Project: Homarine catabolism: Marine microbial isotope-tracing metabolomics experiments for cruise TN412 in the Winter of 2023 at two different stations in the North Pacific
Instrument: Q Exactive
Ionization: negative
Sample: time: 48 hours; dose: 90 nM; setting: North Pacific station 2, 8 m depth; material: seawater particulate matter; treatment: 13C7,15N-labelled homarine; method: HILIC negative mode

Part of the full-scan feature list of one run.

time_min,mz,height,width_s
16.03,149.071,4.5e4,9
16.05,95.060,9.6e4,37
16.05,135.038,5.6e4,39
16.05,182.057,4.9e4,18
16.05,152.082,4.6e4,31
16.07,241.084,7.2e4,34
16.07,160.070,5.7e4,11
16.07,108.032,5.5e4,41
16.07,122.967,4.2e4,22
16.08,139.050,1.5e5,40
16.08,99.055,5.7e4,47
16.11,140.046,1.7e5,19
16.11,219.088,5.7e4,23
16.11,61.027,3.9e4,8
16.13,102.055,4.8e4,26
16.13,100.998,4.5e4,15
16.15,96.032,4.9e4,9
16.15,68.024,4.6e4,22
16.15,144.043,4.1e4,6
16.15,96.911,4.0e4,20
16.16,123.019,1.4e5,16
16.16,100.039,1.3e5,67
16.16,193.073,1.1e5,34
16.16,199.073,9.1e4,25
16.16,187.073,6.0e4,19
16.16,92.013,5.6e4,16
16.16,119.043,5.5e4,22
16.16,232.084,5.2e4,25
16.16,83.032,4.7e4,22
16.16,122.024,4.3e4,8
16.16,174.042,4.1e4,6
16.18,120.019,1.7e5,38
16.18,137.046,1.4e5,8
16.18,174.078,1.2e5,16
16.18,110.024,8.8e4,52
16.18,255.100,7.0e4,21
16.18,96.019,6.8e4,53
16.18,141.066,6.4e4,32
16.18,115.050,6.1e4,12
16.18,164.057,6.0e4,8
16.18,160.070,5.8e4,9
16.18,112.051,5.1e4,23
16.18,176.065,4.5e4,18
16.18,181.073,4.1e4,6
16.19,203.057,7.8e4,16
16.19,185.046,6.3e4,17
16.19,61.036,6.2e4,21
16.19,164.065,5.8e4,6
16.19,190.062,5.6e4,21
16.19,215.094,5.2e4,23
16.19,224.094,4.9e4,30
16.19,186.067,4.7e4,13
16.19,244.084,4.3e4,17
16.19,217.084,4.1e4,12
16.21,160.051,2.9e5,41
16.21,117.020,1.4e5,15
16.21,210.078,1.2e5,24
16.21,200.057,1.0e5,6
16.21,213.089,9.7e4,41
16.21,177.041,9.5e4,20
16.21,176.046,8.5e4,37
16.21,182.047,7.5e4,17
16.21,230.105,7.5e4,26
16.21,119.048,6.7e4,8
16.21,107.060,6.7e4,9
16.21,229.084,6.6e4,60
16.21,218.105,5.9e4,35
16.21,178.073,5.8e4,30
16.21,155.045,5.4e4,35
16.21,197.058,5.0e4,6
16.21,69.016,5.0e4,14
16.21,227.105,4.9e4,18
16.21,240.089,4.8e4,34
16.21,215.069,4.0e4,6
16.21,246.100,3.9e4,8
16.22,144.019,6.0e4,37
16.22,197.083,5.4e4,46
16.22,257.116,5.3e4,17
16.22,170.072,5.2e4,12
16.22,96.976,4.1e4,33
16.22,227.069,4.1e4,6
16.24,238.870,6.0e4,18
16.24,188.954,5.2e4,24
16.30,240.871,6.4e4,18
16.32,237.871,4.3e4,10
16.33,61.017,2.9e5,7
16.33,61.027,5.9e4,24
16.33,234.872,4.5e4,9
16.35,87.044,2.0e5,144
16.35,150.959,4.4e4,10
16.35,137.071,4.3e4,24
16.35,92.013,4.0e4,9
16.36,98.966,7.0e4,7
16.38,61.002,1.7e5,4
16.38,88.003,3.9e4,16
16.39,214.081,7.8e4,12
16.39,142.962,4.2e4,9
16.41,134.960,3.9e4,31
16.44,96.019,4.1e4,10
16.49,61.002,1.3e5,11
16.50,117.020,1.0e5,8
16.50,98.966,5.2e4,19
16.50,128.034,5.1e4,27
16.50,116.034,4.4e4,8
16.52,274.909,3.9e4,7
16.54,197.083,4.7e4,23
16.57,76.987,3.4e5,4
16.57,131.043,4.6e4,10
16.58,166.054,1.5e5,218
16.58,157.011,4.3e4,8
16.60,114.933,6.8e4,46
16.60,94.992,4.8e4,25
16.60,245.914,4.4e4,8
16.65,61.036,7.5e4,19
16.71,274.909,4.2e4,12
16.71,283.637,3.9e4,58
16.72,214.080,9.4e4,45
16.74,61.001,3.3e5,3
16.74,134.981,1.7e5,81
16.76,156.942,1.2e5,43
16.76,61.027,6.7e4,15
16.76,255.100,4.0e4,17
16.77,72.992,5.4e4,10
16.80,78.918,7.8e4,7
16.80,122.967,5.6e4,20
16.80,103.998,5.3e4,11
16.80,257.922,4.8e4,8
16.80,118.926,4.7e4,60
16.80,208.950,4.3e4,11
16.82,239.105,5.6e4,9
16.82,322.919,4.1e4,36
16.82,108.032,3.9e4,15
16.84,222.929,4.0e4,10
16.87,61.002,1.9e5,5
16.87,121.029,8.8e4,62
16.87,190.918,4.2e4,22
16.88,246.930,4.0e4,19
16.91,257.948,3.9e4,16
16.93,280.906,5.4e4,36
16.96,69.016,4.4e4,7
16.98,211.912,5.2e4,11
16.98,61.037,4.1e4,5
16.98,220.945,4.1e4,9
16.99,137.046,1.1e5,27
17.01,61.036,7.9e4,32
17.01,131.043,6.1e4,38
17.01,123.038,5.9e4,19
17.01,219.088,5.5e4,42
17.01,211.074,5.5e4,74
17.01,125.071,5.2e4,36
17.01,239.105,5.1e4,15
17.01,218.068,4.5e4,39
17.01,94.992,4.5e4,17
17.01,229.084,4.3e4,50
17.02,135.038,4.4e4,11
17.02,98.966,4.3e4,21
17.02,160.070,4.2e4,21
17.02,132.039,3.9e4,11
17.04,115.014,6.0e4,41
17.04,197.083,4.5e4,10
17.04,212.236,4.0e4,14
17.05,108.056,1.5e5,50
17.05,117.020,1.3e5,9
17.05,224.094,5.0e4,11
17.05,232.084,4.9e4,12
17.05,220.084,4.3e4,17
17.05,176.065,4.2e4,27
17.07,131.061,5.3e4,14
17.07,237.089,5.2e4,36
17.07,185.046,4.7e4,24
17.07,242.105,4.6e4,32
17.07,99.055,4.4e4,54
17.07,255.100,4.2e4,38
17.07,141.965,4.1e4,63
17.09,61.027,6.6e4,74
17.09,99.925,6.1e4,58
17.09,215.010,5.4e4,125
17.10,61.017,2.3e5,4
17.10,214.081,1.3e5,60
17.10,194.905,1.0e5,29
17.10,112.998,3.9e4,21
17.12,190.062,5.5e4,19
17.12,158.055,5.2e4,17
17.12,141.066,4.8e4,67
17.12,92.026,4.4e4,12
17.12,110.037,4.2e4,36
17.13,117.928,1.4e5,57
17.13,96.019,4.3e4,38
17.15,85.003,5.5e4,19
17.15,122.054,4.3e4,24
17.16,61.002,1.3e5,7
17.16,168.041,4.5e4,49
17.16,115.050,4.3e4,44
17.16,102.055,4.2e4,29
17.18,111.019,2.0e5,33
17.18,238.949,7.6e4,119
17.18,66.017,5.0e4,26
17.18,129.045,4.5e4,23
17.20,222.930,4.0e4,10
17.21,161.083,1.2e5,31
